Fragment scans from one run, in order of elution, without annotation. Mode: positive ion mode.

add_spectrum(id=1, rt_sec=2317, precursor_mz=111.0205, mz=[78.9949, 78.9997, 87.0046, 88.0048, 97.0099, 106.0151, 111.0209], height=[0.033, 0.029, 0.023, 0.477, 1.000, 0.183, 0.046])

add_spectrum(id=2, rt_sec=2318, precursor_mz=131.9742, mz=[62.9299, 88.0048, 89.0023, 90.9038, 97.0100, 98.0077, 106.0151, 115.9644, 121.9663, 122.0191], height=[0.288, 0.531, 0.144, 0.272, 1.000, 0.414, 0.209, 0.201, 0.251, 0.128])

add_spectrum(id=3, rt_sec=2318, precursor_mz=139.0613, mz=[57.9357, 69.0455, 98.9617, 111.0667, 112.0506, 115.9643, 116.9721, 121.0393, 133.9744, 139.0612], height=[0.259, 0.463, 0.037, 0.057, 0.033, 0.238, 1.000, 0.027, 0.027, 0.469])

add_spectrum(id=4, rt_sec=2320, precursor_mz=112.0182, mz=[70.9426, 88.0047, 88.9529, 89.0025, 97.0099, 98.0077, 106.9635, 107.0128], height=[0.055, 0.045, 0.056, 0.472, 0.064, 1.000, 0.052, 0.200])

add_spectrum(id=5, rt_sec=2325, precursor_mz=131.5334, mz=[62.9299, 86.0969, 88.0048, 90.9039, 97.0100, 100.0248, 106.0150, 115.9645, 121.9663, 126.9243], height=[0.353, 0.093, 0.459, 0.504, 1.000, 0.121, 0.212, 0.147, 0.387, 0.096])

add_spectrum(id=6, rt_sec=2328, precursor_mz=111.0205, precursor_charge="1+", mz=[69.0706, 78.9950, 78.9997, 87.0045, 88.0048, 97.0099, 106.0152, 111.0206], height=[0.027, 0.032, 0.032, 0.026, 0.517, 1.000, 0.189, 0.056])

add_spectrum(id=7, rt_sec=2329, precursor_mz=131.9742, mz=[62.9299, 86.0971, 88.0048, 89.0024, 90.9038, 97.0100, 98.0076, 106.0151, 115.9644, 121.9663], height=[0.253, 0.094, 0.433, 0.203, 0.246, 1.000, 0.354, 0.208, 0.155, 0.302])

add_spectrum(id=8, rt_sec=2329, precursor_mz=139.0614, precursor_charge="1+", mz=[57.9357, 69.0455, 98.9617, 111.0668, 112.0508, 115.9643, 116.9721, 121.0510, 139.0613], height=[0.229, 0.447, 0.028, 0.079, 0.032, 0.253, 1.000, 0.044, 0.542])

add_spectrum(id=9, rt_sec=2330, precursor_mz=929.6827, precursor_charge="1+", mz=[67.9925, 68.9291, 235.9450, 469.3289, 483.3444, 554.4816, 681.7870, 877.3903], height=[0.048, 0.054, 0.060, 0.892, 1.000, 0.057, 0.112, 0.071])

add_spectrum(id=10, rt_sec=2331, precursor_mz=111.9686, mz=[70.9425, 88.0047, 88.9528, 89.0024, 97.0101, 98.0076, 106.0153, 106.9633, 107.0128], height=[0.069, 0.041, 0.081, 0.437, 0.108, 1.000, 0.024, 0.043, 0.198])

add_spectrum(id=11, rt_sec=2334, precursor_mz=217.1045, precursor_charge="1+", mz=[55.0937, 59.5346, 69.4675, 75.7316, 103.8721, 145.3379, 170.3708, 170.4428, 204.6931, 217.1046], height=[0.071, 0.067, 0.074, 0.102, 0.079, 0.069, 0.077, 0.083, 0.070, 1.000])

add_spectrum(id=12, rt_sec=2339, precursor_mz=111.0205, mz=[78.9949, 78.9997, 88.0048, 97.0099, 106.0151, 111.0208], height=[0.025, 0.022, 0.500, 1.000, 0.171, 0.047])

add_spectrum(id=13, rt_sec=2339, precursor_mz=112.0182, mz=[70.9425, 88.0046, 88.9529, 89.0025, 97.0101, 98.0076, 106.0152, 106.9636, 107.0128], height=[0.057, 0.042, 0.044, 0.490, 0.089, 1.000, 0.021, 0.026, 0.211])

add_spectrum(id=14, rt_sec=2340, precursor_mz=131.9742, mz=[62.9299, 88.0047, 89.0024, 90.9037, 97.0099, 98.0077, 106.0152, 107.0128, 115.9643, 121.9662], height=[0.278, 0.510, 0.256, 0.279, 1.000, 0.483, 0.236, 0.100, 0.177, 0.260])

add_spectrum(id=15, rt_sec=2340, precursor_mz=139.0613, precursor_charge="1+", mz=[57.9356, 69.0455, 98.9618, 111.0667, 112.0506, 115.9642, 116.9720, 121.0507, 133.9745, 139.0612], height=[0.248, 0.399, 0.028, 0.076, 0.038, 0.260, 1.000, 0.026, 0.024, 0.557])

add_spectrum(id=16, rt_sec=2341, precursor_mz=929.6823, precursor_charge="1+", mz=[78.8892, 81.1143, 146.0689, 234.0224, 236.8724, 329.1728, 469.3283, 483.3436, 681.7808, 682.3091], height=[0.048, 0.047, 0.050, 0.060, 0.060, 0.056, 1.000, 1.000, 0.104, 0.069])

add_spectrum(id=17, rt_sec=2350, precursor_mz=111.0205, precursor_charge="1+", mz=[69.0706, 78.9949, 78.9997, 87.0045, 88.0048, 97.0099, 106.0151, 111.0208], height=[0.023, 0.042, 0.025, 0.027, 0.482, 1.000, 0.201, 0.054])

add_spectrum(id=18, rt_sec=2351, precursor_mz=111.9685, mz=[70.9425, 79.9975, 88.0046, 88.9529, 89.0025, 97.0102, 98.0077, 106.9631, 107.0128], height=[0.054, 0.030, 0.031, 0.067, 0.393, 0.097, 1.000, 0.041, 0.147])

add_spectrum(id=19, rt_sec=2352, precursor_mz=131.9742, mz=[62.9299, 88.0047, 89.0024, 90.9036, 97.0099, 98.0076, 106.0151, 115.9641, 121.9661, 126.9246], height=[0.227, 0.409, 0.179, 0.217, 1.000, 0.464, 0.218, 0.143, 0.231, 0.078])

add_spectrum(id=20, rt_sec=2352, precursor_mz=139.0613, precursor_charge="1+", mz=[57.9357, 69.0455, 98.9616, 111.0666, 112.0506, 115.9642, 116.9721, 121.0397, 121.0510, 139.0613], height=[0.259, 0.530, 0.030, 0.058, 0.034, 0.281, 1.000, 0.032, 0.042, 0.566])

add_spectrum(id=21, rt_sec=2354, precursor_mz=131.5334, mz=[62.9299, 78.9997, 88.0048, 90.9038, 97.0099, 100.0247, 106.0152, 115.9642, 116.9722, 121.9663], height=[0.143, 0.046, 0.478, 0.190, 1.000, 0.065, 0.199, 0.153, 0.057, 0.173])

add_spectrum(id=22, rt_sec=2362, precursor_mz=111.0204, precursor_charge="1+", mz=[69.0707, 78.9950, 78.9998, 88.0048, 97.0099, 106.0151, 111.0207], height=[0.022, 0.041, 0.024, 0.512, 1.000, 0.176, 0.054])

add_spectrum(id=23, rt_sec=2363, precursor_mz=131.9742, mz=[62.9300, 86.0970, 88.0048, 89.0024, 90.9039, 97.0099, 98.0076, 106.0151, 115.9643, 121.9664], height=[0.208, 0.075, 0.604, 0.264, 0.224, 1.000, 0.498, 0.235, 0.180, 0.265])

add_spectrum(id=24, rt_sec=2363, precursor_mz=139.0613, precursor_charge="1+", mz=[57.9357, 69.0455, 98.9618, 111.0669, 112.0506, 115.9643, 116.9721, 121.0397, 121.0511, 139.0613], height=[0.276, 0.484, 0.041, 0.070, 0.040, 0.299, 1.000, 0.022, 0.023, 0.561])

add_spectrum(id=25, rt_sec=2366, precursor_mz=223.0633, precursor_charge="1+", mz=[51.0621, 104.9241, 155.1785, 202.1528, 223.0638], height=[0.201, 0.234, 0.222, 0.253, 1.000])

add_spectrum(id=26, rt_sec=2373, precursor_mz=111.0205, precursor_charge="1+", mz=[78.9950, 88.0048, 97.0099, 106.0151, 111.0208], height=[0.035, 0.494, 1.000, 0.182, 0.050])

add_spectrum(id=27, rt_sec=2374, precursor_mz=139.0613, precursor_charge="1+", mz=[57.9357, 69.0455, 98.9618, 111.0665, 112.0504, 115.9643, 116.9721, 121.0508, 133.9744, 139.0612], height=[0.245, 0.406, 0.035, 0.048, 0.034, 0.240, 1.000, 0.024, 0.028, 0.548])

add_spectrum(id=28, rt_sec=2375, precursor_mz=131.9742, mz=[62.9299, 88.0048, 89.0025, 90.9037, 97.0099, 98.0076, 106.0151, 107.0128, 115.9642, 121.9663], height=[0.214, 0.446, 0.208, 0.232, 1.000, 0.429, 0.186, 0.104, 0.152, 0.256])

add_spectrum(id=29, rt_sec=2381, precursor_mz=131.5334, mz=[62.9299, 86.0970, 88.0048, 90.9037, 97.0099, 106.0151, 115.9642, 116.9722, 121.9661, 126.9245], height=[0.217, 0.059, 0.387, 0.202, 1.000, 0.216, 0.147, 0.050, 0.234, 0.066])

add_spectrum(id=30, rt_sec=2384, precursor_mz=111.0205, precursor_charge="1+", mz=[78.9949, 78.9998, 88.0048, 97.0099, 106.0152, 111.0209], height=[0.039, 0.030, 0.486, 1.000, 0.222, 0.064])

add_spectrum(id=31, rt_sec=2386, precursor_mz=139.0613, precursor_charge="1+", mz=[57.9357, 69.0455, 98.9619, 111.0669, 112.0507, 115.9643, 116.9721, 121.0508, 133.9742, 139.0613], height=[0.255, 0.389, 0.034, 0.062, 0.040, 0.265, 1.000, 0.031, 0.038, 0.472])

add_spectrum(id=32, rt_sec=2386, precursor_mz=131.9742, mz=[62.9299, 88.0048, 89.0025, 90.9037, 97.0099, 98.0076, 106.0152, 107.0130, 115.9645, 121.9661], height=[0.259, 0.457, 0.196, 0.190, 1.000, 0.521, 0.181, 0.087, 0.156, 0.349])

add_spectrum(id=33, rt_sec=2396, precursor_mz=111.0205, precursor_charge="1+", mz=[78.9949, 78.9998, 88.0048, 97.0099, 106.0151, 111.0208], height=[0.028, 0.021, 0.446, 1.000, 0.179, 0.040])

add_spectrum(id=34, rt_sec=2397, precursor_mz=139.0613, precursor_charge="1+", mz=[57.9357, 69.0455, 98.9616, 111.0667, 112.0506, 115.9642, 116.9721, 121.0507, 133.9745, 139.0613], height=[0.240, 0.452, 0.040, 0.076, 0.040, 0.277, 1.000, 0.026, 0.042, 0.586])

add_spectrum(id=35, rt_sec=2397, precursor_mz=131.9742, mz=[62.9299, 86.0972, 88.0048, 89.0025, 90.9039, 97.0100, 98.0076, 106.0151, 115.9644, 121.9662], height=[0.266, 0.098, 0.506, 0.244, 0.241, 1.000, 0.373, 0.189, 0.151, 0.272])

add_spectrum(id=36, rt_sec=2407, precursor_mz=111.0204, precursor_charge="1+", mz=[78.9949, 78.9996, 88.0048, 97.0099, 106.0151, 111.0209], height=[0.031, 0.030, 0.483, 1.000, 0.186, 0.044])

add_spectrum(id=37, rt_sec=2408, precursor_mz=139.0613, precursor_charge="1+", mz=[57.9357, 69.0455, 98.9617, 111.0669, 112.0507, 115.9643, 116.9721, 121.0397, 121.0512, 139.0612], height=[0.272, 0.427, 0.037, 0.062, 0.034, 0.249, 1.000, 0.029, 0.025, 0.534])

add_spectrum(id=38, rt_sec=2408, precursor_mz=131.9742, mz=[62.9299, 88.0048, 89.0025, 90.9037, 97.0099, 98.0076, 106.0151, 107.0130, 115.9645, 121.9664], height=[0.174, 0.408, 0.220, 0.179, 1.000, 0.510, 0.205, 0.112, 0.142, 0.236])

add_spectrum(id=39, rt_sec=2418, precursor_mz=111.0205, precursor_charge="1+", mz=[78.9949, 78.9997, 88.0048, 97.0099, 106.0151, 111.0208], height=[0.035, 0.033, 0.429, 1.000, 0.210, 0.055])

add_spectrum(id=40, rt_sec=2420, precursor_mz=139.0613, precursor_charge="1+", mz=[57.9357, 69.0455, 98.9618, 111.0667, 112.0504, 115.9643, 116.9721, 121.0397, 133.9750, 139.0613], height=[0.276, 0.427, 0.033, 0.063, 0.031, 0.256, 1.000, 0.031, 0.027, 0.544])

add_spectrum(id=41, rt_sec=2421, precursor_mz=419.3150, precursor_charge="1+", mz=[57.0709, 71.0863, 75.8979, 85.1018, 149.0232, 151.0215, 182.1749], height=[0.464, 0.765, 0.070, 0.415, 1.000, 0.077, 0.072])

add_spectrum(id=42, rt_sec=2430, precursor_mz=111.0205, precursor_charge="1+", mz=[78.9949, 78.9997, 88.0048, 97.0099, 106.0151, 111.0208], height=[0.028, 0.024, 0.494, 1.000, 0.197, 0.047])

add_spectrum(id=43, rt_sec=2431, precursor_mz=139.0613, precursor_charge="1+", mz=[57.9357, 69.0455, 98.9618, 111.0668, 112.0505, 115.9643, 116.9721, 121.0397, 133.9745, 139.0613], height=[0.233, 0.405, 0.041, 0.065, 0.031, 0.295, 1.000, 0.028, 0.030, 0.585])

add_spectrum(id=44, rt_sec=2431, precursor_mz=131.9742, mz=[62.9299, 88.0048, 89.0026, 90.9038, 97.0099, 98.0076, 106.0151, 107.0128, 115.9642, 121.9663], height=[0.322, 0.444, 0.296, 0.131, 1.000, 0.518, 0.206, 0.094, 0.175, 0.264])

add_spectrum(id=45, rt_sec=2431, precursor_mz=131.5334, mz=[62.9299, 78.9998, 86.0971, 88.0048, 90.9037, 97.0099, 106.0150, 115.9643, 116.9722, 121.9661], height=[0.153, 0.037, 0.035, 0.429, 0.104, 1.000, 0.195, 0.159, 0.050, 0.165])

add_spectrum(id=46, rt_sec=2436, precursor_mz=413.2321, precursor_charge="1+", mz=[92.0100, 188.9829, 242.0943, 301.1074, 329.1704, 413.2316], height=[0.064, 0.139, 0.217, 0.219, 0.060, 1.000])

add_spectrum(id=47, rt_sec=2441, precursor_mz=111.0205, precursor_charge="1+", mz=[78.9949, 88.0048, 97.0100, 106.0152, 111.0209], height=[0.026, 0.423, 1.000, 0.181, 0.050])

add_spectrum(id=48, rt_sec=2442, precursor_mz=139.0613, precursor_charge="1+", mz=[57.9357, 69.0455, 98.9617, 111.0669, 112.0507, 115.9643, 116.9721, 121.0504, 133.9748, 139.0613], height=[0.250, 0.435, 0.035, 0.077, 0.033, 0.302, 1.000, 0.028, 0.027, 0.583])

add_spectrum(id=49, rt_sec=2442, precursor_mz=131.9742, mz=[62.9300, 88.0050, 89.0025, 90.9038, 97.0100, 98.0076, 106.0152, 107.0127, 115.9644, 121.9663], height=[0.235, 0.448, 0.155, 0.134, 1.000, 0.574, 0.256, 0.104, 0.138, 0.267])

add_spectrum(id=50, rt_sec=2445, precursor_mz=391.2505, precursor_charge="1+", mz=[57.0708, 71.0863, 85.0653, 88.9697, 130.9798, 148.9903, 149.0232, 167.0008, 167.0335, 279.1253], height=[0.277, 0.262, 0.040, 0.116, 0.147, 0.897, 1.000, 0.490, 0.053, 0.032])

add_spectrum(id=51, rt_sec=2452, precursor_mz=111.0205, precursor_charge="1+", mz=[78.9950, 78.9997, 88.0048, 97.0099, 106.0151, 111.0208], height=[0.027, 0.023, 0.485, 1.000, 0.190, 0.046])

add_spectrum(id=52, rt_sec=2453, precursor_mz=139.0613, mz=[57.9357, 69.0455, 98.9618, 111.0668, 115.9643, 116.9721, 121.0395, 121.0508, 133.9744, 139.0613], height=[0.281, 0.403, 0.044, 0.059, 0.272, 1.000, 0.031, 0.027, 0.030, 0.553])

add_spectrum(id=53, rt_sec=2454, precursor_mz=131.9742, mz=[62.9298, 88.0048, 89.0024, 90.9038, 97.0099, 98.0076, 106.0149, 107.0127, 115.9643, 121.9663], height=[0.233, 0.511, 0.243, 0.136, 1.000, 0.525, 0.258, 0.127, 0.152, 0.266])

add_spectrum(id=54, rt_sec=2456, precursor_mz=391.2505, mz=[57.0708, 71.0863, 85.0654, 88.9698, 130.9798, 148.9903, 149.0232, 167.0007, 167.0335, 279.1259], height=[0.209, 0.264, 0.037, 0.038, 0.064, 0.582, 1.000, 0.371, 0.128, 0.033])

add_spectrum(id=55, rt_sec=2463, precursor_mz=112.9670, mz=[71.9301, 71.9410, 72.9378, 89.9514, 90.0012, 90.9482, 99.0064, 107.9617, 108.0115, 108.9588], height=[1.000, 0.936, 0.213, 0.277, 0.453, 0.300, 0.698, 0.128, 0.130, 0.150])

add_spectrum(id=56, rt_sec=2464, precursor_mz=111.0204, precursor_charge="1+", mz=[78.9949, 78.9998, 88.0048, 97.0099, 106.0151, 111.0206], height=[0.029, 0.027, 0.542, 1.000, 0.183, 0.035])

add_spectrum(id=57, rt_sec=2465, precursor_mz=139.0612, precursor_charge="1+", mz=[57.9357, 69.0455, 98.9619, 111.0665, 112.0508, 115.9642, 116.9720, 121.0396, 133.9745, 139.0612], height=[0.253, 0.409, 0.036, 0.046, 0.035, 0.235, 1.000, 0.028, 0.034, 0.530])

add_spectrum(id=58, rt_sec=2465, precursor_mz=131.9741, mz=[62.9300, 88.0048, 89.0025, 97.0099, 98.0076, 100.0248, 106.0151, 107.0127, 115.9642, 121.9663], height=[0.245, 0.499, 0.167, 1.000, 0.551, 0.096, 0.180, 0.164, 0.162, 0.259])

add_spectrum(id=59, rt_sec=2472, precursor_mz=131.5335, mz=[62.9299, 78.9998, 86.0971, 88.0047, 90.9038, 97.0099, 106.0151, 115.9646, 116.9722, 121.9660], height=[0.212, 0.075, 0.095, 0.491, 0.120, 1.000, 0.193, 0.143, 0.070, 0.219])

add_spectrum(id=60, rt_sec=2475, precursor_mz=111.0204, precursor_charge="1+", mz=[78.9949, 78.9996, 88.0048, 97.0099, 106.0152, 111.0207], height=[0.028, 0.023, 0.448, 1.000, 0.188, 0.043])

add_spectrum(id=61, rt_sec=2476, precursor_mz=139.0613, mz=[57.9357, 69.0455, 98.9618, 111.0670, 112.0506, 115.9643, 116.9721, 121.0512, 133.9744, 139.0613], height=[0.223, 0.389, 0.033, 0.062, 0.024, 0.239, 1.000, 0.034, 0.028, 0.483])

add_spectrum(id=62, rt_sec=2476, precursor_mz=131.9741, mz=[62.9300, 86.0971, 88.0048, 89.0025, 90.9038, 97.0099, 98.0076, 106.0151, 115.9644, 121.9662], height=[0.292, 0.146, 0.489, 0.271, 0.142, 1.000, 0.532, 0.228, 0.146, 0.254])

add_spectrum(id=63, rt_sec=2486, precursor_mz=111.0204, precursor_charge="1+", mz=[78.9949, 78.9997, 88.0048, 97.0099, 106.0151, 111.0208], height=[0.033, 0.025, 0.509, 1.000, 0.184, 0.041])

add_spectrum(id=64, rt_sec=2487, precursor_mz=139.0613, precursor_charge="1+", mz=[57.9357, 69.0455, 98.9617, 111.0667, 115.9643, 116.9721, 121.0395, 139.0612], height=[0.253, 0.386, 0.029, 0.068, 0.246, 1.000, 0.033, 0.489])

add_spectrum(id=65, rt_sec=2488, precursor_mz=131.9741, mz=[62.9299, 88.0048, 89.0025, 90.9040, 97.0100, 98.0076, 106.0149, 107.0129, 115.9642, 121.9663], height=[0.246, 0.484, 0.257, 0.125, 1.000, 0.482, 0.201, 0.127, 0.161, 0.272])

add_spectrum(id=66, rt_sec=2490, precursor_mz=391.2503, mz=[57.0709, 71.0862, 85.0654, 88.9699, 92.0101, 148.9902, 149.0232, 156.1390, 167.0006, 167.0338], height=[0.164, 0.199, 0.034, 0.044, 0.030, 0.269, 1.000, 0.026, 0.192, 0.072])

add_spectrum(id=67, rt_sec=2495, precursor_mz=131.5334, mz=[62.9300, 78.9992, 86.0971, 88.0048, 90.9039, 97.0099, 100.0246, 106.0150, 115.9642, 121.9662], height=[0.220, 0.042, 0.049, 0.478, 0.087, 1.000, 0.051, 0.188, 0.186, 0.267])

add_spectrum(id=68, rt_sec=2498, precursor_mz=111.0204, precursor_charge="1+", mz=[78.9950, 88.0048, 97.0099, 106.0151, 111.0207], height=[0.022, 0.437, 1.000, 0.182, 0.030])

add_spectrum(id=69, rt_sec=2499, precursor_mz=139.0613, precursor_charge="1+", mz=[57.9357, 69.0455, 98.9621, 111.0671, 112.0506, 115.9643, 116.9721, 139.0613], height=[0.239, 0.428, 0.027, 0.072, 0.022, 0.249, 1.000, 0.510])

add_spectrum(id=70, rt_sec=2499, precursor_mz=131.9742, mz=[62.9300, 88.0047, 89.0025, 90.9037, 97.0099, 98.0077, 106.0152, 107.0128, 115.9643, 121.9663], height=[0.372, 0.538, 0.304, 0.129, 1.000, 0.625, 0.266, 0.197, 0.197, 0.360])

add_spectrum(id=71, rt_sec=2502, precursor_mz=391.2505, mz=[57.0708, 71.0863, 85.0653, 85.1017, 88.9696, 130.9795, 148.9905, 149.0232, 167.0007, 167.0339], height=[0.140, 0.192, 0.027, 0.024, 0.039, 0.046, 0.328, 1.000, 0.182, 0.104])

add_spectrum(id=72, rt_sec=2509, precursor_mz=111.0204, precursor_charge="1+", mz=[78.9949, 78.9998, 88.0048, 97.0099, 106.0151, 111.0208], height=[0.036, 0.028, 0.467, 1.000, 0.181, 0.052])

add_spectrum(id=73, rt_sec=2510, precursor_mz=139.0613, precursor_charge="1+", mz=[57.9357, 69.0455, 98.9618, 111.0672, 115.9643, 116.9720, 121.0394, 121.0507, 133.9748, 139.0613], height=[0.266, 0.418, 0.047, 0.069, 0.262, 1.000, 0.022, 0.023, 0.032, 0.504])

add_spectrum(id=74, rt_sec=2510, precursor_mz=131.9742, mz=[62.9299, 86.0970, 88.0047, 89.0024, 90.9038, 97.0098, 98.0076, 106.0151, 115.9645, 121.9661], height=[0.221, 0.094, 0.364, 0.265, 0.132, 1.000, 0.499, 0.225, 0.169, 0.258])

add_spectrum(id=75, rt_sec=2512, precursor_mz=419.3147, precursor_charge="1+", mz=[57.0708, 71.0863, 85.1017, 127.0146, 149.0232, 311.8573], height=[0.606, 1.000, 0.522, 0.063, 0.874, 0.063])

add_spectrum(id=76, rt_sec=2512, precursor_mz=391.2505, mz=[57.0708, 71.0863, 88.9693, 92.0124, 130.9801, 143.1726, 148.9902, 149.0232, 167.0004, 167.0338], height=[0.154, 0.188, 0.027, 0.030, 0.053, 0.024, 0.288, 1.000, 0.176, 0.077])

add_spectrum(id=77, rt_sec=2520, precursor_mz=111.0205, mz=[78.9950, 88.0048, 97.0100, 106.0152, 111.0207], height=[0.033, 0.469, 1.000, 0.199, 0.048])

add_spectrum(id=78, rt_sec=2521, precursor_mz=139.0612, mz=[57.9357, 69.0455, 98.9618, 111.0666, 112.0507, 115.9643, 116.9721, 121.0395, 133.9748, 139.0614], height=[0.239, 0.438, 0.042, 0.074, 0.030, 0.260, 1.000, 0.035, 0.033, 0.508])

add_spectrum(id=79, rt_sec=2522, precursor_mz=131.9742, mz=[62.9299, 88.0047, 89.0023, 90.9037, 97.0099, 98.0077, 106.0154, 107.0129, 115.9642, 121.9662], height=[0.310, 0.434, 0.279, 0.100, 1.000, 0.361, 0.233, 0.155, 0.217, 0.268])

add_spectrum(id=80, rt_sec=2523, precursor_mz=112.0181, mz=[79.9971, 89.0025, 97.0100, 98.0076, 107.0128], height=[0.027, 0.428, 0.066, 1.000, 0.174])

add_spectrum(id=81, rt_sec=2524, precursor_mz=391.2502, mz=[57.0708, 71.0864, 88.9697, 92.0109, 148.9904, 149.0232, 167.0004, 167.0333, 207.8541, 267.0217], height=[0.165, 0.175, 0.024, 0.036, 0.207, 1.000, 0.197, 0.087, 0.027, 0.022])

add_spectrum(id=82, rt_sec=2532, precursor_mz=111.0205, mz=[78.9949, 78.9998, 88.0048, 97.0100, 106.0151, 111.0208], height=[0.026, 0.020, 0.482, 1.000, 0.180, 0.038])

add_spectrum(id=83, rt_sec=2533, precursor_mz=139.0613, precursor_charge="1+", mz=[57.9357, 69.0455, 98.9616, 111.0668, 115.9643, 116.9721, 121.0287, 121.0393, 133.9743, 139.0612], height=[0.266, 0.414, 0.026, 0.065, 0.288, 1.000, 0.028, 0.038, 0.025, 0.530])

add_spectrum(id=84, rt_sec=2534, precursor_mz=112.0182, mz=[59.9311, 88.0050, 88.9529, 89.0025, 97.0100, 98.0076, 107.0129], height=[0.029, 0.028, 0.021, 0.510, 0.071, 1.000, 0.230])

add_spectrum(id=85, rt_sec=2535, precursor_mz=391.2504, mz=[57.0708, 71.0863, 85.0655, 88.9701, 130.9795, 148.9904, 149.0232, 167.0008, 167.0339, 336.2688], height=[0.152, 0.158, 0.036, 0.029, 0.046, 0.215, 1.000, 0.126, 0.081, 0.022])

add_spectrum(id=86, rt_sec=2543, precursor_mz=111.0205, mz=[78.9950, 78.9995, 88.0048, 97.0099, 106.0151, 111.0211], height=[0.030, 0.023, 0.444, 1.000, 0.185, 0.041])

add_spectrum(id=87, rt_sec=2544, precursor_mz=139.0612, mz=[57.9357, 69.0456, 98.9618, 111.0666, 112.0506, 115.9643, 116.9721, 121.0398, 121.0507, 139.0613], height=[0.257, 0.461, 0.031, 0.054, 0.036, 0.287, 1.000, 0.030, 0.033, 0.554])

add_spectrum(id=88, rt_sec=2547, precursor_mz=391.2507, mz=[57.0708, 71.0862, 71.9569, 127.0657, 130.9806, 148.9906, 149.0233, 167.0006, 167.0340, 375.1120], height=[0.178, 0.158, 0.030, 0.033, 0.035, 0.217, 1.000, 0.194, 0.080, 0.034])

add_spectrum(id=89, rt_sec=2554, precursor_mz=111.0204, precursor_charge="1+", mz=[78.9949, 78.9997, 88.0048, 97.0099, 106.0151, 111.0208], height=[0.031, 0.020, 0.445, 1.000, 0.198, 0.050])

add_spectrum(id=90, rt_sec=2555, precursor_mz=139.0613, mz=[57.9357, 69.0455, 98.9619, 111.0669, 112.0506, 115.9644, 116.9721, 121.0397, 133.9744, 139.0613], height=[0.248, 0.514, 0.041, 0.066, 0.026, 0.273, 1.000, 0.025, 0.035, 0.560])

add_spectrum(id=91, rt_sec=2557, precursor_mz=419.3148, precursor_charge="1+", mz=[57.0708, 71.0863, 85.1017, 95.8623, 113.0964, 149.0232, 282.9096, 293.1723], height=[0.576, 1.000, 0.513, 0.060, 0.195, 0.988, 0.060, 0.068])

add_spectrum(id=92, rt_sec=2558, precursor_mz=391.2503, mz=[57.0708, 71.0863, 88.9698, 111.8474, 130.9797, 148.9903, 149.0232, 167.0004, 167.0342, 362.0653], height=[0.170, 0.170, 0.037, 0.036, 0.062, 0.223, 1.000, 0.190, 0.074, 0.035])

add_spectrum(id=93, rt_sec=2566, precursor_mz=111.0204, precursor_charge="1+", mz=[78.9949, 78.9997, 88.0048, 97.0099, 106.0151, 111.0208], height=[0.031, 0.026, 0.467, 1.000, 0.189, 0.054])

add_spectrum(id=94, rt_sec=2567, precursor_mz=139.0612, mz=[57.9357, 69.0455, 111.0668, 112.0508, 115.9644, 116.9721, 121.0286, 121.0396, 133.9742, 139.0612], height=[0.250, 0.517, 0.100, 0.041, 0.254, 1.000, 0.069, 0.031, 0.031, 0.547])

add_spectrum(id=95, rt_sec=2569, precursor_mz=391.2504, mz=[57.0707, 71.0862, 132.8368, 146.1762, 148.9903, 149.0231, 167.0015, 167.0339, 205.1765, 220.9754], height=[0.164, 0.147, 0.033, 0.032, 0.279, 1.000, 0.196, 0.097, 0.032, 0.038])

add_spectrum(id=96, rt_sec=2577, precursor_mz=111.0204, mz=[78.9950, 78.9996, 88.0048, 97.0100, 106.0151, 111.0209], height=[0.044, 0.022, 0.460, 1.000, 0.183, 0.059])

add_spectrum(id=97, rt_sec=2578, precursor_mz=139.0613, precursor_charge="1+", mz=[57.9357, 69.0455, 98.9616, 111.0668, 112.0508, 115.9644, 116.9721, 121.0397, 133.9747, 139.0613], height=[0.226, 0.506, 0.032, 0.091, 0.047, 0.223, 1.000, 0.042, 0.038, 0.620])

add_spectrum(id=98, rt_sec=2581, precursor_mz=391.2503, mz=[57.0709, 71.0863, 133.0072, 148.9903, 149.0232, 167.0005, 167.0339, 327.7086], height=[0.209, 0.149, 0.033, 0.245, 1.000, 0.204, 0.118, 0.041])

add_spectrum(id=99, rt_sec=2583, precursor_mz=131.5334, mz=[60.0450, 62.9299, 86.0972, 88.0047, 90.9036, 97.0098, 106.0150, 115.9644, 116.9722, 121.9660], height=[0.027, 0.219, 0.055, 0.465, 0.071, 1.000, 0.298, 0.217, 0.074, 0.290])

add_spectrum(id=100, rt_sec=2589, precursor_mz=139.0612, mz=[57.9357, 69.0455, 98.9617, 111.0666, 112.0509, 115.9643, 116.9721, 121.0399, 121.0511, 139.0614], height=[0.233, 0.503, 0.045, 0.067, 0.036, 0.268, 1.000, 0.035, 0.038, 0.670])

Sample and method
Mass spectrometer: Q Exactive
Run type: pooled QC
Method: iterative inclusion list acquisition
Dataset: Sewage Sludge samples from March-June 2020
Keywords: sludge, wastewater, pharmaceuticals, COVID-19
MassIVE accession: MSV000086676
